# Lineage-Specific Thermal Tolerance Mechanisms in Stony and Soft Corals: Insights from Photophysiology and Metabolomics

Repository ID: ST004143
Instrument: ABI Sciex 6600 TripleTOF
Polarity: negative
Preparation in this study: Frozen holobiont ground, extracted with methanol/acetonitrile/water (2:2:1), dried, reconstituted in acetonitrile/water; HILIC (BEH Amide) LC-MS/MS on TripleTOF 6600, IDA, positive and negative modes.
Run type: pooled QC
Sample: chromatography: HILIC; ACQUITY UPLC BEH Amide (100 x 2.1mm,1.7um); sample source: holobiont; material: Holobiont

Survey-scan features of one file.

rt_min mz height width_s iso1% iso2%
2.99 694.668 8.0e5 16 - -
2.99 694.002 6.9e5 20 - -
3.01 604.298 1.3e6 3 - -
3.01 390.050 1.2e6 3 - -
3.01 508.378 1.0e6 4 - -
3.01 283.243 9.7e5 3 - -
3.01 690.259 8.3e5 3 - -
3.01 1053.014 7.9e5 8 - -
3.01 946.509 7.3e5 9 90 -
3.02 138.020 1.0e7 3 - -
3.02 501.286 8.9e6 4 33 -
3.02 165.031 7.5e6 3 - -
3.02 429.297 6.4e6 3 25 -
3.02 132.868 2.9e6 13 - -
3.02 302.066 2.3e6 8 - -
3.02 620.380 2.1e6 4 42 -
3.02 322.104 2.0e6 3 - -
3.02 194.046 2.0e6 3 - -
3.02 110.025 2.0e6 4 - -
3.02 125.012 1.9e6 3 - -
3.02 552.310 1.8e6 4 - -
3.02 276.063 1.4e6 3 - -
3.02 602.302 1.4e6 3 - -
3.02 654.295 1.4e6 5 49 84
3.02 217.030 1.2e6 27 - -
3.02 692.256 1.1e6 4 - -
3.02 708.234 1.1e6 4 - -
3.02 465.299 9.7e5 11 - -
3.02 706.237 9.0e5 4 - -
3.02 158.036 9.0e5 3 - -
3.02 980.679 8.6e5 20 - -
3.02 632.312 8.5e5 3 - -
3.02 838.672 8.5e5 18 - -
3.02 328.484 8.4e5 18 - -
3.02 239.068 7.4e5 3 - -
3.02 656.245 7.0e5 5 - -
3.02 634.311 6.7e5 3 - -
3.02 356.983 6.4e5 16 - -
3.02 219.081 6.4e5 3 - -
3.03 197.808 5.3e6 3 - -
3.03 195.811 4.1e6 3 - -
3.03 405.277 3.3e6 3 - -
3.03 199.805 3.0e6 3 - -
3.03 196.062 2.6e6 11 - -
3.03 162.839 2.0e6 3 - -
3.03 89.970 1.3e6 23 - -
3.03 144.970 1.3e6 23 - -
3.03 287.054 1.2e6 11 - -
3.03 945.010 1.1e6 8 - -
3.03 403.262 1.1e6 8 - -
3.03 707.242 1.0e6 3 - -
3.03 837.007 9.7e5 7 82 -
3.03 214.072 8.0e5 46 - -
3.03 838.505 7.1e5 10 - -
3.03 980.014 6.9e5 14 - -
3.04 160.842 1.8e6 6 - -
3.04 415.281 1.1e6 3 - -
3.05 492.346 1.1e7 4 30 -
3.05 70.946 4.2e6 24 - -
3.05 153.032 3.8e6 3 - -
3.05 195.976 2.9e6 24 - -
3.05 246.955 2.7e6 3 - -
3.05 248.952 2.0e6 3 - -
3.05 283.039 1.3e6 3 - -
3.05 499.656 9.0e5 14 - -
3.05 497.659 8.4e5 7 - -
3.06 174.041 1.5e7 3 - -
3.06 72.943 3.1e6 23 - -
3.06 87.973 1.9e6 23 - -
3.06 130.051 1.7e6 3 - -
3.06 839.004 1.0e6 19 - -
3.06 695.999 6.8e5 15 - -
3.07 167.046 9.8e6 3 - -
3.07 478.330 7.9e6 4 31 -
3.07 75.009 5.2e6 18 - -
3.07 251.079 5.1e6 5 12 -
3.07 88.004 4.7e6 9 - -
3.07 128.010 3.6e6 12 - -
3.07 178.018 9.9e5 3 - -
3.07 330.481 7.1e5 21 - -
3.07 225.052 7.0e5 3 - -
3.07 1078.021 6.4e5 3 - -
3.08 112.999 1.0e7 14 - -
3.08 551.243 4.9e6 6 30 -
3.08 331.115 3.8e6 4 - -
3.08 115.040 1.3e6 21 - -
3.08 136.863 9.2e5 12 - -
3.08 181.025 9.0e5 3 - -
3.08 695.335 8.9e5 11 - -
3.08 253.047 8.8e5 4 - -
3.08 982.011 6.6e5 10 - -
3.09 346.024 4.7e6 3 - -
3.09 253.029 3.9e6 3 - -
3.09 134.865 2.2e6 14 - -
3.09 127.015 1.8e6 56 - -
3.09 126.031 1.2e6 240 - -
3.09 86.001 8.2e5 28 - -
3.10 101.024 7.5e6 3 - -
3.10 524.336 5.1e6 3 39 33
3.10 88.004 4.5e6 4 - -
3.10 486.250 3.5e6 3 - -
3.10 252.063 2.7e6 3 - -
3.10 145.014 2.5e6 3 - -
3.10 161.036 2.1e6 3 - -
3.10 162.031 1.6e6 3 - -
3.10 483.309 1.3e6 9 - -
3.10 142.051 9.0e5 3 - -
3.10 73.029 8.6e5 7 - -
3.10 263.031 8.5e5 9 - -
3.10 116.035 7.2e5 13 - -
3.10 167.021 7.2e5 3 - -
3.12 180.016 1.2e7 3 - -
3.12 232.971 8.4e6 3 14 50
3.12 474.344 7.8e6 3 31 -
3.12 112.015 5.9e6 69 - -
3.12 558.238 2.6e6 3 24 65
3.12 522.274 2.0e6 3 - -
3.12 179.032 1.9e6 3 - -
3.12 574.215 1.7e6 3 - -
3.12 602.302 1.6e6 3 - -
3.12 255.233 1.5e6 40 - -
3.12 297.040 1.5e6 3 - -
3.12 576.212 1.2e6 3 - -
3.12 303.233 1.1e6 6 - -
3.12 361.125 1.0e6 3 - -
3.12 111.031 8.8e5 8 - -
3.12 256.023 8.5e5 11 - -
3.12 158.939 7.5e5 20 - -
3.13 155.911 1.5e7 3 17 90
3.13 450.299 8.3e6 3 23 -
3.13 500.278 5.7e6 3 26 -
3.13 103.015 5.1e6 76 - -
3.13 98.025 4.8e6 49 - -
3.13 134.884 4.8e6 26 - -
3.13 552.310 3.2e6 3 33 -
3.13 159.905 3.1e6 3 - -
3.13 273.939 2.8e6 3 - -
3.13 138.031 1.1e6 32 - -
3.13 194.956 9.0e5 13 - -
3.13 141.895 7.0e5 9 - -
3.14 136.892 7.2e6 13 - -
3.14 134.036 2.9e6 175 - -
3.14 182.930 2.9e6 3 - -
3.14 178.927 2.8e6 3 - -
3.14 180.924 2.6e6 3 - -
3.14 152.937 2.5e6 5 - -
3.14 154.934 2.1e6 5 - -
3.14 168.914 1.9e6 5 - -
3.14 170.911 1.2e6 5 - -
3.14 123.902 1.1e6 4 - -
3.14 169.834 1.1e6 5 - -
3.14 112.922 1.0e6 27 - -
3.14 238.012 9.7e5 3 - -
3.14 167.837 9.3e5 3 - -
3.14 159.845 9.2e5 3 - -
3.14 124.999 8.7e5 97 - -
3.14 159.966 7.6e5 13 - -
3.14 163.840 7.1e5 3 - -
3.14 125.900 7.1e5 3 - -
3.15 99.020 1.2e7 24 - -
3.15 176.981 2.6e6 15 - -
3.15 192.959 2.5e6 16 - -
3.15 122.000 1.8e6 96 - -
3.15 118.965 1.6e6 71 - -
3.15 139.897 1.4e6 12 - -
3.15 132.900 1.2e6 6 - -
3.15 178.978 1.2e6 16 - -
3.15 161.842 1.1e6 3 - -
3.15 246.990 1.0e6 3 - -
3.15 86.001 9.5e5 3 - -
3.15 209.082 8.8e5 4 - -
3.15 94.005 8.4e5 88 - -
3.15 248.987 8.0e5 4 - -
3.16 279.970 2.7e6 5 15 20
3.16 153.067 1.7e6 7 - -
3.16 226.972 1.6e6 4 - -
3.16 256.945 1.4e6 3 - -
3.16 436.283 1.2e6 3 - -
3.16 136.976 1.1e6 4 - -
3.16 110.961 8.3e5 4 - -
3.16 228.969 7.9e5 3 - -
3.16 138.973 6.5e5 3 - -
3.16 160.052 6.4e5 124 - -
3.17 135.020 9.7e6 17 7 -
3.17 155.866 1.6e6 7 - -
3.17 115.030 1.6e6 47 - -
3.17 94.030 1.5e6 7 - -
3.17 268.928 1.3e6 4 - -
3.17 103.030 9.6e5 19 - -
3.18 412.986 5.8e6 3 28 15
3.18 276.995 5.1e6 4 19 11
3.18 216.987 3.3e6 4 - -
3.18 434.967 3.3e6 3 29 -
3.18 292.973 2.5e6 4 - -
3.18 450.945 2.3e6 3 - -
3.18 153.869 2.1e6 5 - -
3.18 428.963 2.0e6 3 - -
3.18 655.519 1.4e6 5 41 -
3.18 191.007 1.1e6 3 - -
3.18 508.377 1.1e6 4 - -
3.18 302.986 1.0e6 4 - -
3.18 124.004 9.0e5 3 - -
3.18 492.927 6.9e5 3 - -
3.18 196.002 6.5e5 3 - -
3.20 568.399 1.5e7 3 31 5
3.20 99.020 1.3e7 13 4 -
3.20 641.503 8.9e6 5 45 10
3.20 551.383 5.2e6 3 31 -
3.20 544.354 4.3e6 3 32 -
3.20 132.057 1.1e6 94 - -
3.20 117.046 7.2e5 60 - -
3.21 116.025 1.1e7 38 7 -
3.21 89.014 8.0e6 34 - -
3.21 109.041 3.1e6 256 - -
3.21 117.021 2.8e6 151 - -
3.21 157.052 2.6e6 134 - -
3.21 627.487 1.4e6 3 40 -
3.21 580.399 1.3e6 3 - -
3.21 155.911 1.2e6 3 - -
3.21 107.044 8.9e5 99 - -
3.21 506.362 8.6e5 3 - -
3.21 423.288 7.6e5 3 - -
3.23 299.034 2.5e6 5 - -
3.23 81.046 6.5e5 65 - -
3.23 193.000 6.3e5 40 - -
3.24 71.014 1.2e7 3 5 -
3.24 480.346 5.7e6 3 29 -
3.24 500.278 4.6e6 3 24 -
3.24 554.383 2.7e6 4 35 -
3.24 213.025 1.6e6 3 - -
3.24 192.030 1.2e6 22 - -
3.24 229.003 1.2e6 3 - -
3.24 279.039 1.1e6 6 - -
3.24 121.041 8.9e5 121 - -
3.24 537.367 8.1e5 3 - -
3.25 133.052 1.6e6 129 - -
3.25 161.995 7.4e5 66 - -
3.25 939.511 6.7e5 5 46 -
3.26 106.041 1.4e7 25 - -
3.26 79.030 1.3e7 17 5 -
3.26 93.009 9.4e6 37 - -
3.26 224.033 8.2e6 19 - -
3.26 448.320 6.6e6 3 26 -
3.26 105.046 4.0e6 91 8 -
3.26 120.057 3.1e6 138 - -
3.26 118.041 2.7e6 107 - -
3.26 124.052 2.7e6 226 - -
3.26 128.968 2.5e6 128 - -
3.26 86.001 1.1e6 95 - -
3.26 173.047 7.1e5 72 - -
3.26 186.079 6.6e5 116 - -
3.26 120.031 6.6e5 45 - -
3.26 238.012 6.3e5 11 - -
3.27 478.294 2.9e6 3 26 -
3.27 226.030 2.8e6 18 13 -
3.27 540.367 2.3e6 3 - -
3.27 322.105 9.6e5 4 - -
3.27 276.063 8.4e5 4 - -
3.27 164.047 8.3e5 126 - -
3.27 523.352 6.7e5 3 - -
3.28 165.031 1.1e6 7 - -
3.28 342.069 1.1e6 3 - -
3.29 87.020 7.1e6 14 - -
3.29 160.025 4.2e6 3 - -
3.29 100.004 2.4e6 193 - -
3.29 116.035 8.1e5 4 - -
3.30 452.279 8.6e5 3 - -
3.30 211.995 6.5e5 20 - -
3.31 240.028 8.2e6 17 8 33
3.31 174.044 2.5e6 44 - -
3.31 177.041 2.0e6 17 - -
3.31 125.036 8.4e5 189 - -
3.31 208.000 7.2e5 62 - -
3.31 143.071 6.3e5 5 - -
3.32 425.375 3.6e6 3 29 -
3.32 452.315 2.5e6 3 - -
3.32 113.036 2.5e6 236 - -
3.32 671.514 1.8e6 4 46 -
3.34 136.052 1.2e6 149 - -
3.35 657.498 3.8e6 3 37 10
3.35 411.359 1.7e6 3 - -
3.35 195.067 1.6e6 6 - -
3.36 119.036 2.0e6 117 - -
3.36 96.057 1.1e6 182 - -
3.36 438.299 9.0e5 3 - -
3.36 653.376 8.7e5 3 - -
3.36 643.483 8.2e5 3 - -
3.36 189.067 6.6e5 5 - -
3.38 87.020 7.0e6 7 - -
3.38 110.036 5.7e6 21 - -
3.38 397.344 4.7e6 3 24 -
3.38 107.036 2.4e6 311 - -
3.38 98.036 1.0e6 185 - -
3.38 264.055 8.9e5 6 - -
3.38 163.051 6.9e5 63 - -
3.39 129.019 3.5e6 10 - -
3.39 301.042 7.6e5 3 - -
3.39 183.068 7.0e5 67 - -
3.39 258.955 6.6e5 3 - -
3.39 147.068 6.4e5 108 - -
3.40 267.047 7.2e5 15 - -
3.41 907.570 8.7e5 4 73 -
3.41 148.052 7.9e5 125 - -
3.41 317.078 6.2e5 41 - -
3.42 120.009 1.5e6 3 - -
3.42 486.250 1.4e6 3 - -
3.44 309.101 2.0e6 4 - -
3.44 879.540 7.9e5 3 - -
3.44 494.222 6.6e5 7 - -
3.45 450.336 3.2e6 3 25 -
3.46 79.030 1.1e7 7 - -
3.46 90.010 4.4e6 11 - -
3.46 230.024 7.3e5 3 - -
3.47 256.023 3.7e6 4 - -
3.47 258.020 1.2e6 4 - -
3.47 112.004 9.1e5 5 - -
3.47 514.245 9.0e5 4 - -
3.48 197.808 3.9e6 3 - -
3.48 236.068 3.4e6 5 10 -
3.48 195.811 3.2e6 3 - -
3.48 263.114 1.6e6 5 - -
3.48 259.013 1.3e6 4 - -
3.48 226.083 1.1e6 5 - -
3.48 274.093 1.1e6 37 - -
3.48 152.035 7.0e5 8 - -
3.49 155.002 8.3e6 2 - -
3.49 190.036 4.2e6 3 - -
3.49 231.087 3.3e6 5 13 -
3.49 139.051 6.4e5 83 - -
3.51 79.030 1.1e7 7 - -
3.51 87.020 7.0e6 6 - -
3.51 314.065 1.1e6 3 - -
3.51 912.605 8.1e5 3 - -
3.51 123.056 6.6e5 92 - -
3.52 653.376 1.2e6 3 - -
3.55 94.981 6.8e6 5 - -
3.55 236.991 3.7e6 14 17 14
3.55 245.078 2.3e6 4 - -
3.55 332.993 2.0e6 3 - -
3.55 79.957 1.9e6 5 - -
3.56 673.344 2.9e6 3 34 22
3.56 252.970 1.2e6 5 - -
3.56 136.991 9.9e5 4 - -
3.56 156.001 9.6e5 5 - -
3.56 239.979 6.3e5 3 - -
3.57 99.020 1.2e7 6 - -
3.57 122.025 1.1e7 4 7 -
3.57 197.808 3.1e6 4 - -
3.57 199.805 1.6e6 5 - -
3.57 212.948 1.3e6 3 - -
3.57 130.889 8.1e5 4 - -
3.58 91.030 1.5e7 6 - -
3.58 110.036 5.4e6 8 - -
3.58 120.009 1.0e6 5 - -
3.59 469.401 8.9e5 3 - -
3.59 276.109 8.2e5 5 - -
3.60 168.033 1.9e6 3 - -
3.61 90.010 4.2e6 4 6 -
3.61 325.108 3.3e6 5 11 -
3.61 671.329 1.6e6 4 36 -
3.61 151.026 8.6e5 21 - -
3.61 467.386 6.3e5 3 - -
3.62 455.386 2.9e6 3 33 -
3.62 415.146 1.3e6 4 - -
3.62 397.135 1.0e6 9 - -
3.63 564.367 5.4e6 3 36 -
3.63 449.304 1.3e6 3 - -
3.63 465.370 9.9e5 3 - -
3.63 524.189 8.2e5 6 - -
3.65 241.119 1.9e6 4 - -
3.65 298.079 6.9e5 5 - -
3.66 91.030 1.5e7 4 - -
3.66 99.020 1.2e7 4 - -
3.66 79.030 1.0e7 17 - -
3.66 82.030 4.3e6 18 6 -
3.66 242.067 1.5e6 35 - -
3.66 333.073 1.3e6 13 - -
3.67 439.354 1.7e6 3 - -
3.67 550.352 1.3e6 3 32 -
3.68 216.981 8.5e5 11 - -
3.68 230.067 6.3e5 5 - -
3.69 427.354 8.4e6 3 26 -
3.69 536.336 1.1e6 3 - -
3.69 308.089 7.1e5 3 - -
3.70 191.056 1.6e6 4 - -
3.70 230.997 1.1e6 34 - -
3.71 90.010 4.0e6 5 - -
3.71 197.808 3.3e6 3 - -
3.71 195.811 2.6e6 3 - -
3.71 260.078 1.6e6 38 - -
3.71 130.889 7.8e5 3 - -
3.72 240.135 8.7e5 4 - -
3.72 250.120 8.3e5 6 - -
3.72 210.053 6.8e5 5 - -
3.73 116.025 7.6e6 70 - -
3.75 229.131 7.7e5 3 - -
3.76 399.323 5.3e6 3 24 -
3.76 196.029 1.3e6 4 - -
3.77 89.014 4.4e6 42 - -
3.77 267.074 3.3e6 15 - -
